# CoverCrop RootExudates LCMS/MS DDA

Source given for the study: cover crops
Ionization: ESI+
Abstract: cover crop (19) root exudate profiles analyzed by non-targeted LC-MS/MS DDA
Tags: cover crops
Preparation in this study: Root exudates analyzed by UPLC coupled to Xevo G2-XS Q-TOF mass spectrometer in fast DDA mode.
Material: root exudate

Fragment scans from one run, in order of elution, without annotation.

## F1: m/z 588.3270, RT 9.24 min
273.219 (34), 285.102 (44), 293.187 (58), 296.177 (42), 351.150 (45), 364.125 (45), 381.209 (38), 393.369 (38), 410.105 (47), 416.279 (44), 426.746 (33), 476.230 (36), 497.717 (40), 526.330 (100), 547.248 (46), 548.309 (56), 550.235 (36), 560.030 (44)

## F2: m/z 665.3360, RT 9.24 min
133.088 (73), 133.095 (88), 135.103 (54), 156.079 (85), 188.110 (64), 294.184 (96), 294.198 (84), 295.226 (46), 298.190 (79), 331.225 (61), 337.168 (61), 351.156 (100), 500.216 (52), 620.326 (46), 624.379 (54), 636.305 (55), 636.904 (55), 648.359 (49)

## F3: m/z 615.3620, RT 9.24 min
117.093 (58), 175.107 (82), 177.114 (100), 177.122 (100), 210.119 (75), 216.067 (45), 279.187 (39), 297.177 (40), 368.279 (43), 419.737 (42), 447.783 (52), 460.247 (42), 462.679 (58), 490.158 (68), 498.696 (52), 501.082 (46), 505.703 (40), 513.043 (66)

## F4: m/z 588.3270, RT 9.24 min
133.085 (70), 170.124 (46), 279.176 (74), 288.111 (61), 365.231 (61), 389.085 (65), 423.266 (76), 442.204 (59), 451.334 (76), 469.295 (52), 522.303 (63), 532.301 (48), 539.810 (48), 546.705 (50), 547.247 (100), 567.504 (57), 571.365 (50), 573.899 (67)

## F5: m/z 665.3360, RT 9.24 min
199.139 (68), 219.191 (42), 276.188 (100), 351.166 (89), 351.228 (73), 352.186 (65), 403.126 (43), 405.036 (50), 408.219 (50), 488.766 (92), 507.266 (47), 507.759 (80), 553.306 (57), 561.284 (52), 566.209 (45), 568.411 (60), 578.337 (75), 632.358 (63)

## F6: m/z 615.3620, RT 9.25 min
108.093 (45), 121.101 (39), 133.083 (35), 133.089 (100), 207.065 (37), 281.197 (33), 301.089 (37), 303.218 (27), 329.184 (61), 357.151 (35), 360.153 (27), 460.287 (30), 485.722 (32), 493.087 (39), 511.388 (49), 524.622 (44), 579.904 (30), 597.333 (46)

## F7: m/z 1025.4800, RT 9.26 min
133.097 (8), 357.149 (26), 358.154 (4), 495.716 (4), 691.225 (5), 691.307 (100), 692.307 (28), 704.357 (6), 714.325 (5), 719.520 (6), 823.227 (5), 869.811 (5), 909.807 (5), 981.527 (5), 985.368 (5), 1004.490 (11), 1009.358 (10), 1017.000 (5)

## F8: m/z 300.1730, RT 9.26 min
105.072 (55), 119.087 (83), 135.083 (76), 144.056 (78), 149.095 (56), 168.095 (75), 169.107 (87), 170.111 (76), 173.096 (78), 173.119 (53), 183.127 (93), 194.098 (60), 199.115 (100), 215.120 (71), 242.187 (63), 259.214 (58), 260.122 (67), 272.174 (69)

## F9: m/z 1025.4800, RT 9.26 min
87.045 (15), 241.136 (7), 357.157 (8), 418.442 (9), 691.309 (100), 691.345 (14), 692.312 (46), 693.322 (18), 696.785 (6), 701.323 (8), 786.609 (6), 856.942 (7), 860.417 (15), 929.465 (20), 983.399 (8), 997.556 (6), 1017.489 (8), 1023.846 (9)

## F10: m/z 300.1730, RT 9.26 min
107.084 (50), 109.069 (46), 121.064 (49), 159.120 (51), 161.093 (56), 168.097 (47), 177.096 (46), 184.124 (61), 186.102 (40), 187.158 (52), 188.125 (100), 194.128 (75), 195.114 (48), 199.113 (73), 213.087 (61), 214.133 (39), 252.195 (64), 256.265 (43)

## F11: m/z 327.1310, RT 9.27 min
143.085 (2), 165.074 (3), 177.094 (2), 183.083 (2), 196.169 (2), 211.071 (3), 211.081 (2), 223.152 (2), 239.073 (25), 240.067 (2), 240.075 (3), 240.087 (6), 257.081 (100), 258.087 (13), 265.135 (2), 265.157 (3), 271.104 (12), 272.108 (2)

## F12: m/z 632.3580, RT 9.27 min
133.093 (60), 159.121 (53), 174.078 (62), 201.112 (82), 207.070 (70), 286.829 (100), 394.243 (57), 485.290 (55), 510.243 (55), 519.273 (72), 534.279 (50), 534.344 (45), 540.326 (45), 552.304 (73), 561.798 (57), 586.231 (68), 619.410 (48), 621.367 (48)

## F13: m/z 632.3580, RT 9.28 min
137.065 (9), 158.094 (9), 176.149 (14), 232.111 (11), 349.136 (10), 360.116 (10), 433.245 (10), 443.222 (14), 444.286 (16), 455.202 (20), 477.269 (11), 523.633 (22), 529.625 (35), 587.337 (9), 591.185 (14), 592.354 (10), 610.860 (21), 632.356 (100)

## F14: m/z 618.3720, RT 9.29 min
142.164 (35), 149.032 (34), 203.171 (66), 231.133 (42), 235.117 (45), 277.222 (46), 285.105 (37), 317.152 (44), 321.101 (42), 423.272 (40), 447.236 (40), 525.682 (49), 538.360 (42), 577.322 (47), 577.356 (100), 579.269 (37), 601.495 (61), 602.435 (36)

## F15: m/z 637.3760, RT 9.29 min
81.070 (53), 133.086 (79), 135.048 (83), 292.164 (47), 298.195 (60), 341.259 (51), 353.268 (100), 395.307 (47), 407.138 (53), 412.698 (51), 471.754 (49), 487.308 (74), 496.990 (62), 523.264 (79), 530.768 (68), 556.359 (53), 576.354 (74), 597.274 (49)

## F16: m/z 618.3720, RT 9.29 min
111.004 (26), 207.072 (42), 240.148 (24), 295.171 (21), 341.208 (31), 357.164 (24), 357.227 (22), 385.104 (20), 391.220 (25), 411.045 (23), 416.264 (33), 419.232 (24), 446.217 (23), 509.334 (23), 541.327 (22), 563.179 (26), 578.427 (36), 603.350 (100)

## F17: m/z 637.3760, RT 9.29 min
149.028 (24), 211.108 (33), 225.059 (28), 277.142 (26), 286.232 (25), 299.165 (23), 357.147 (38), 407.181 (48), 419.289 (24), 459.272 (25), 488.303 (100), 518.901 (47), 534.298 (24), 546.392 (43), 560.230 (24), 587.445 (29), 607.782 (36), 629.386 (34)

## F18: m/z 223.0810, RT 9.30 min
97.968 (10), 144.093 (11), 165.063 (9), 165.074 (56), 166.075 (16), 167.085 (17), 179.084 (14), 179.094 (19), 180.093 (30), 180.103 (11), 190.079 (15), 195.088 (10), 195.119 (27), 196.096 (9), 205.107 (15), 207.082 (33), 208.089 (100), 209.095 (39)

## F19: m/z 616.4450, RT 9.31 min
71.088 (31), 85.101 (12), 89.060 (33), 112.123 (16), 133.088 (100), 141.159 (14), 177.115 (36), 334.763 (10), 353.220 (9), 371.216 (10), 378.217 (12), 465.223 (13), 500.342 (32), 504.344 (14), 527.814 (11), 534.067 (20), 577.331 (10), 585.339 (9)

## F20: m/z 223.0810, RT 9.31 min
165.071 (60), 166.076 (14), 166.084 (7), 167.084 (8), 179.084 (8), 179.096 (8), 180.095 (45), 181.063 (8), 181.101 (13), 182.080 (11), 190.084 (14), 195.090 (9), 195.119 (13), 196.087 (7), 205.106 (6), 207.082 (18), 208.090 (100), 209.095 (23)

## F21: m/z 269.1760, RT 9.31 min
81.072 (37), 128.069 (50), 142.081 (39), 143.086 (100), 145.100 (32), 157.100 (95), 165.079 (35), 167.082 (34), 168.098 (52), 169.100 (44), 181.096 (50), 181.107 (59), 185.097 (66), 200.109 (33), 213.143 (37), 233.138 (36), 240.096 (42), 254.091 (52)

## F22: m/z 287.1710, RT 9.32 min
81.069 (4), 123.118 (21), 123.126 (6), 135.084 (13), 143.089 (4), 149.062 (100), 150.066 (5), 175.078 (10), 175.111 (9), 185.098 (6), 187.111 (5), 191.107 (14), 199.114 (24), 201.133 (4), 203.108 (4), 213.130 (5), 226.141 (4), 227.144 (5)

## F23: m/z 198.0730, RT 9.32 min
115.057 (5), 127.052 (2), 128.065 (3), 141.066 (3), 141.073 (3), 153.071 (5), 153.083 (4), 154.071 (4), 155.086 (10), 165.064 (2), 165.076 (2), 166.084 (5), 168.055 (5), 169.069 (4), 181.105 (2), 182.073 (5), 183.082 (100), 184.086 (15)

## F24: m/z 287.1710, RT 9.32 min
81.071 (6), 95.090 (5), 121.067 (5), 123.117 (44), 136.096 (5), 149.059 (100), 149.066 (61), 150.064 (9), 159.078 (5), 173.100 (6), 175.110 (12), 191.102 (6), 191.110 (20), 199.114 (41), 200.121 (8), 203.113 (6), 213.132 (7), 227.141 (5)

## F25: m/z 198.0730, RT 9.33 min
91.052 (3), 115.054 (3), 128.067 (4), 129.071 (14), 129.081 (5), 141.069 (4), 142.075 (4), 143.083 (3), 153.073 (4), 154.078 (8), 155.087 (13), 156.096 (8), 165.074 (10), 168.059 (10), 182.069 (10), 182.076 (4), 183.080 (100), 184.085 (15)

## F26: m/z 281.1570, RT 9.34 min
95.085 (6), 159.082 (5), 183.087 (10), 195.084 (16), 196.088 (75), 197.098 (14), 199.112 (9), 203.054 (8), 209.095 (6), 210.097 (10), 210.139 (7), 211.110 (100), 212.113 (36), 213.126 (6), 225.130 (8), 239.173 (6), 253.195 (21), 266.167 (29)

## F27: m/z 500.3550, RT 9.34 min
126.052 (30), 133.105 (11), 165.132 (15), 208.133 (49), 387.290 (12), 410.241 (13), 410.780 (11), 451.256 (12), 451.281 (20), 451.765 (20), 452.252 (13), 464.367 (32), 464.385 (37), 465.391 (12), 482.383 (100), 482.397 (29), 483.390 (47), 500.355 (11)

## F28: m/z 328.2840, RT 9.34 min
104.067 (33), 104.072 (95), 104.080 (54), 107.095 (26), 123.116 (100), 149.059 (48), 175.048 (24), 182.207 (41), 187.115 (41), 193.109 (28), 199.118 (35), 213.095 (31), 228.115 (25), 228.876 (35), 251.148 (45), 269.189 (47), 288.232 (27), 311.173 (25)

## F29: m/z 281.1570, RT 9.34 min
131.083 (12), 149.133 (11), 168.096 (10), 170.108 (17), 183.119 (11), 195.125 (9), 196.089 (100), 196.097 (35), 197.094 (19), 197.103 (10), 203.056 (9), 210.101 (34), 211.112 (81), 212.117 (22), 225.128 (36), 253.201 (20), 266.168 (16), 266.178 (13)

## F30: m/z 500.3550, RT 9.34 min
110.031 (12), 126.055 (30), 208.131 (15), 210.082 (10), 210.093 (17), 333.142 (11), 378.176 (16), 410.253 (13), 419.120 (47), 441.234 (13), 451.268 (20), 452.273 (13), 464.368 (100), 464.390 (20), 465.383 (27), 482.381 (79), 482.407 (32), 483.392 (51)

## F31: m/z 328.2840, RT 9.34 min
85.107 (25), 104.073 (100), 105.076 (29), 123.119 (15), 133.070 (16), 171.093 (16), 197.129 (34), 199.107 (25), 227.113 (14), 255.107 (21), 259.094 (22), 265.165 (20), 268.214 (17), 269.197 (29), 287.199 (30), 288.247 (31), 300.176 (15), 311.174 (29)

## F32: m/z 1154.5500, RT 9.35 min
155.070 (52), 241.108 (33), 327.149 (55), 328.161 (24), 345.161 (100), 413.190 (53), 431.189 (38), 449.199 (23), 517.222 (42), 517.245 (60), 535.236 (24), 603.275 (75), 621.291 (26), 689.309 (26), 775.334 (32), 794.345 (33), 861.378 (25), 1138.497 (26)

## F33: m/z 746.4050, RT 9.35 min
89.059 (24), 175.135 (22), 413.272 (22), 413.991 (33), 446.479 (100), 462.170 (22), 552.507 (26), 618.739 (26), 621.897 (41), 625.306 (30), 664.326 (32), 665.329 (95), 675.853 (36), 699.316 (22), 705.321 (29), 706.338 (41), 707.365 (24), 713.360 (33)

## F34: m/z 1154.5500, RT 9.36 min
155.072 (43), 241.105 (32), 327.145 (45), 345.161 (59), 413.187 (38), 431.181 (39), 431.196 (55), 499.211 (28), 499.227 (32), 517.232 (100), 535.237 (34), 585.255 (31), 603.267 (91), 621.286 (62), 689.302 (51), 775.348 (40), 1033.460 (27), 1051.471 (26)

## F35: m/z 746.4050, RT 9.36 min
117.093 (25), 133.091 (33), 177.113 (31), 309.103 (17), 350.231 (16), 352.146 (18), 357.145 (21), 464.257 (20), 470.140 (20), 589.315 (20), 614.421 (25), 644.266 (15), 665.318 (100), 667.379 (28), 704.832 (15), 705.332 (44), 705.377 (41), 714.984 (31)

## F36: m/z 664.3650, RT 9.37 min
646.369 (100)

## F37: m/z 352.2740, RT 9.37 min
81.071 (8), 89.056 (39), 89.060 (100), 95.082 (10), 107.076 (7), 124.994 (9), 133.086 (70), 133.092 (44), 151.097 (10), 151.104 (13), 152.102 (11), 161.134 (8), 181.128 (11), 185.037 (9), 195.116 (17), 223.089 (12), 269.197 (10), 311.165 (38)

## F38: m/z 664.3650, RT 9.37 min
646.381 (100)

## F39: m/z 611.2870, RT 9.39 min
270.318 (100)

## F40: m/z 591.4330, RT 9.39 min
100.110 (12), 100.117 (7), 105.074 (20), 144.075 (11), 166.089 (9), 210.149 (80), 210.183 (8), 211.110 (14), 238.177 (24), 238.188 (23), 239.185 (14), 242.206 (8), 292.136 (9), 382.263 (8), 478.369 (100), 479.367 (37), 534.310 (7), 564.298 (7)

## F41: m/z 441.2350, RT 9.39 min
93.071 (33), 147.113 (40), 159.098 (31), 168.096 (28), 169.018 (39), 225.057 (31), 233.226 (31), 235.175 (38), 269.179 (40), 289.127 (28), 295.169 (29), 297.181 (100), 359.149 (50), 360.161 (51), 381.212 (41), 385.168 (41), 401.092 (36), 413.250 (66)

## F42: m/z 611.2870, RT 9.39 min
611.303 (100), 611.376 (10)

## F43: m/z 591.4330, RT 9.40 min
100.115 (23), 105.070 (21), 166.091 (54), 210.148 (82), 211.152 (27), 238.172 (20), 238.186 (42), 239.184 (27), 295.165 (23), 351.269 (21), 353.195 (21), 478.362 (100), 478.381 (24), 479.380 (27), 517.328 (19), 542.306 (14), 553.314 (22), 564.330 (36)

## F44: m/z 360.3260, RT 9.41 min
91.053 (17), 93.081 (12), 119.086 (64), 119.092 (22), 120.091 (15), 135.116 (10), 195.111 (24), 199.111 (10), 209.098 (16), 221.218 (10), 240.267 (19), 240.277 (16), 241.276 (24), 242.289 (12), 250.224 (11), 251.144 (100), 319.223 (16), 321.211 (13)

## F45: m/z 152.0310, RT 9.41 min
58.066 (32), 69.985 (11), 69.993 (39), 69.999 (64), 79.995 (11), 96.061 (16), 97.947 (12), 98.959 (21), 100.022 (11), 100.031 (25), 109.072 (28), 123.837 (23), 126.019 (12), 126.046 (100), 126.054 (53), 126.959 (52), 127.054 (28), 150.045 (75)

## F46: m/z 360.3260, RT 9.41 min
81.073 (17), 111.082 (11), 119.087 (31), 147.009 (10), 193.118 (11), 195.119 (30), 205.081 (10), 209.093 (22), 223.108 (28), 251.140 (100), 251.150 (46), 252.147 (10), 262.188 (9), 269.166 (11), 303.201 (16), 319.179 (13), 320.266 (11), 343.239 (14)

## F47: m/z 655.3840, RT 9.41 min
212.120 (63), 227.203 (87), 297.186 (68), 310.244 (37), 407.921 (61), 417.241 (37), 427.314 (57), 465.922 (47), 471.292 (47), 515.415 (38), 520.394 (68), 532.866 (39), 535.815 (36), 542.356 (34), 546.016 (39), 613.335 (82), 635.682 (100), 637.268 (41)

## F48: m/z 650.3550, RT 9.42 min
113.061 (9), 122.062 (10), 144.077 (26), 177.108 (23), 219.178 (11), 263.201 (13), 288.161 (15), 293.136 (9), 308.227 (9), 337.182 (100), 523.317 (14), 546.629 (9), 546.942 (15), 570.432 (23), 575.843 (18), 610.352 (22), 613.323 (14), 633.419 (12)

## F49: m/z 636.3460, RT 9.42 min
133.082 (58), 167.128 (37), 227.199 (70), 227.216 (34), 343.177 (32), 375.223 (100), 428.729 (32), 431.734 (41), 468.278 (55), 480.777 (59), 519.023 (37), 527.976 (44), 536.270 (82), 549.180 (32), 595.222 (64), 596.290 (51), 608.313 (33), 618.900 (32)

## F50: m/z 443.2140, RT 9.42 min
127.117 (32), 167.104 (30), 168.102 (29), 189.020 (36), 214.097 (11), 247.177 (20), 255.105 (28), 274.089 (13), 315.116 (27), 317.132 (100), 317.149 (38), 345.168 (15), 345.201 (16), 351.299 (11), 355.184 (20), 365.186 (18), 368.328 (12), 411.145 (12)

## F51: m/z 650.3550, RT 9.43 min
89.064 (11), 122.070 (55), 133.081 (20), 166.088 (11), 177.107 (20), 188.097 (12), 211.133 (14), 265.181 (11), 310.165 (12), 337.176 (100), 337.233 (19), 443.204 (24), 459.147 (20), 473.263 (16), 493.359 (12), 499.802 (12), 614.366 (18), 633.342 (11)

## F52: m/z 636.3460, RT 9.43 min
209.120 (52), 235.105 (71), 241.120 (77), 322.241 (79), 326.727 (43), 338.184 (100), 341.207 (65), 359.204 (69), 388.063 (56), 390.226 (35), 449.218 (38), 457.971 (43), 473.725 (43), 493.305 (40), 572.276 (53), 595.272 (50), 619.235 (51), 629.307 (47)

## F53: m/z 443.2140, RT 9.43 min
83.088 (39), 159.090 (29), 189.016 (31), 257.142 (26), 272.101 (26), 276.177 (25), 315.117 (63), 317.131 (66), 317.143 (100), 318.124 (30), 318.150 (32), 318.167 (34), 332.082 (25), 385.869 (27), 403.217 (27), 407.242 (31), 426.361 (25), 426.384 (83)

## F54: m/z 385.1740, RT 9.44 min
69.035 (45), 144.066 (49), 146.107 (84), 204.047 (48), 219.176 (100), 250.136 (68), 263.199 (35), 271.109 (36), 277.094 (43), 282.801 (47), 287.205 (48), 288.126 (58), 299.129 (43), 303.029 (36), 304.166 (56), 310.305 (35), 329.128 (78), 329.144 (76)

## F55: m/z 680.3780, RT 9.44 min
59.053 (48), 188.102 (51), 206.076 (46), 224.111 (69), 233.072 (46), 279.186 (51), 287.127 (48), 315.213 (61), 321.118 (69), 358.153 (100), 365.137 (48), 375.214 (49), 383.073 (81), 439.148 (63), 581.339 (59), 606.194 (59), 619.842 (63), 651.333 (56)

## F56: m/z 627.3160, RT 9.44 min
209.105 (63), 213.181 (40), 223.114 (40), 227.111 (100), 277.122 (53), 301.207 (41), 327.165 (47), 332.120 (40), 358.095 (53), 373.215 (46), 414.293 (61), 427.042 (53), 427.268 (64), 469.271 (47), 584.295 (41), 586.279 (54), 605.318 (41), 612.668 (63)

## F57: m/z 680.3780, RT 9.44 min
177.102 (49), 210.119 (68), 220.093 (56), 305.142 (39), 366.143 (59), 367.178 (36), 410.884 (56), 430.759 (39), 439.187 (51), 460.305 (38), 567.304 (51), 567.345 (65), 571.307 (61), 605.282 (55), 614.278 (100), 633.254 (37), 639.291 (55), 657.348 (50)

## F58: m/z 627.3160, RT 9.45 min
153.114 (9), 226.069 (7), 274.158 (8), 281.184 (8), 314.658 (14), 374.285 (9), 410.114 (8), 486.309 (8), 488.701 (10), 538.286 (6), 547.088 (8), 572.371 (14), 587.269 (9), 598.318 (6), 608.349 (10), 609.510 (6), 610.289 (10), 627.319 (100)

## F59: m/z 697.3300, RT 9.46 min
110.034 (10), 173.000 (5), 210.088 (100), 211.095 (9), 313.183 (6), 328.176 (5), 379.194 (5), 397.227 (9), 409.179 (14), 410.176 (5), 411.203 (21), 564.342 (12), 575.144 (5), 581.802 (5), 584.310 (7), 635.219 (6), 640.287 (6), 674.426 (6)

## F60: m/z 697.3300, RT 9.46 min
90.067 (14), 97.064 (15), 210.088 (100), 210.101 (24), 257.214 (12), 310.141 (28), 312.153 (18), 409.181 (27), 409.202 (16), 410.183 (36), 411.188 (25), 411.208 (19), 411.227 (15), 481.381 (14), 598.298 (16), 621.371 (16), 637.389 (13), 658.265 (16)

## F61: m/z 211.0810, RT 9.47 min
141.070 (5), 142.081 (7), 153.070 (21), 154.075 (4), 155.084 (8), 167.084 (9), 168.094 (44), 168.104 (8), 178.078 (6), 179.086 (4), 181.065 (8), 182.073 (4), 183.119 (6), 193.104 (22), 195.084 (7), 196.088 (100), 197.088 (9), 197.100 (10)

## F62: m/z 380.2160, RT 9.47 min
100.110 (21), 119.053 (42), 121.105 (25), 139.114 (29), 152.065 (22), 156.000 (28), 206.112 (21), 220.085 (18), 264.230 (26), 284.181 (24), 298.168 (25), 298.180 (23), 316.213 (24), 328.761 (17), 339.176 (28), 339.194 (100), 339.211 (27), 360.191 (48)

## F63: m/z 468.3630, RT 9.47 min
89.058 (94), 89.063 (100), 95.089 (33), 133.089 (49), 134.086 (29), 151.113 (29), 171.123 (37), 177.103 (30), 227.093 (29), 242.132 (40), 291.071 (31), 320.225 (31), 329.145 (47), 394.200 (44), 423.165 (34), 423.323 (48), 427.212 (81), 427.260 (28)

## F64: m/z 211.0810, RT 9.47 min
141.072 (10), 143.092 (4), 152.063 (5), 153.072 (30), 154.076 (7), 154.094 (3), 155.086 (12), 155.091 (5), 167.087 (12), 168.093 (36), 178.081 (9), 181.069 (8), 183.090 (3), 193.100 (10), 193.110 (6), 195.084 (5), 196.088 (100), 197.098 (13)

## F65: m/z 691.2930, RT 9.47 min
298.202 (2), 338.197 (4), 357.146 (100), 358.153 (29), 383.099 (2), 394.170 (4), 463.291 (2), 500.134 (3), 551.281 (4), 577.353 (3), 583.305 (2), 609.200 (2), 615.323 (3), 615.348 (3), 625.331 (4), 650.393 (3), 651.338 (3), 657.401 (12)

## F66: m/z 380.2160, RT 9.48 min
101.119 (22), 126.034 (17), 161.135 (13), 213.015 (15), 236.073 (15), 237.127 (12), 252.884 (25), 263.216 (19), 269.115 (13), 298.186 (25), 321.165 (13), 323.147 (12), 339.182 (100), 339.197 (49), 341.220 (12), 352.261 (22), 353.153 (12), 357.249 (13)

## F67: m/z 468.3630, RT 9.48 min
89.059 (100), 89.064 (63), 97.012 (20), 117.093 (19), 133.087 (95), 173.134 (14), 177.110 (19), 183.100 (13), 215.097 (14), 241.198 (15), 247.045 (15), 263.116 (19), 277.137 (29), 283.124 (24), 366.156 (14), 431.298 (24), 434.714 (14), 451.235 (16)

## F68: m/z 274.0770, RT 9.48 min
131.090 (5), 161.065 (3), 163.063 (4), 171.093 (4), 186.096 (5), 188.070 (11), 200.110 (4), 201.075 (7), 210.095 (4), 213.085 (4), 215.107 (6), 216.065 (9), 228.102 (100), 229.104 (6), 229.116 (4), 246.113 (7), 246.124 (4), 256.096 (22)

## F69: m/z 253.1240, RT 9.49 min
95.033 (15), 95.088 (17), 100.990 (10), 100.995 (20), 117.035 (23), 128.052 (13), 139.052 (24), 139.058 (9), 145.009 (11), 145.017 (44), 145.026 (14), 161.064 (47), 179.093 (15), 183.127 (11), 189.040 (36), 189.047 (100), 211.112 (9), 226.180 (11)

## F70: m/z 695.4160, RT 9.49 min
161.125 (54), 210.092 (64), 227.207 (80), 241.185 (93), 273.094 (64), 298.191 (62), 381.293 (56), 395.081 (100), 479.065 (64), 507.190 (59), 520.102 (57), 536.763 (62), 583.315 (66), 617.384 (74), 651.368 (84), 655.282 (59), 655.395 (62), 677.298 (87)

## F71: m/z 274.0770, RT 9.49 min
115.062 (7), 117.075 (7), 159.086 (8), 160.086 (9), 163.068 (12), 186.091 (10), 187.037 (7), 188.064 (14), 204.103 (11), 213.078 (14), 214.084 (13), 220.092 (9), 228.102 (100), 229.104 (17), 246.114 (7), 246.124 (9), 256.095 (50), 256.109 (23)

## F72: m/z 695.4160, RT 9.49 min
147.100 (24), 235.252 (40), 240.048 (44), 293.158 (35), 305.164 (25), 399.145 (33), 449.983 (28), 457.056 (23), 495.297 (31), 554.289 (33), 583.303 (53), 591.820 (100), 633.424 (24), 650.158 (24), 650.320 (23), 654.394 (24), 654.416 (28), 680.744 (27)

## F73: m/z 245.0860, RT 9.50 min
141.072 (9), 142.076 (13), 144.090 (4), 156.092 (6), 159.118 (5), 165.070 (15), 166.074 (6), 166.082 (8), 169.062 (6), 169.076 (6), 181.105 (11), 184.089 (22), 199.116 (11), 209.097 (8), 210.095 (6), 212.085 (53), 213.089 (4), 227.110 (100)

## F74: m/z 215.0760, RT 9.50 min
109.113 (12), 118.005 (11), 128.067 (14), 129.065 (11), 141.068 (11), 141.077 (48), 153.069 (40), 153.077 (13), 154.079 (100), 155.083 (15), 169.104 (12), 179.083 (15), 179.093 (12), 181.068 (27), 182.074 (33), 185.063 (36), 187.080 (15), 200.083 (22)
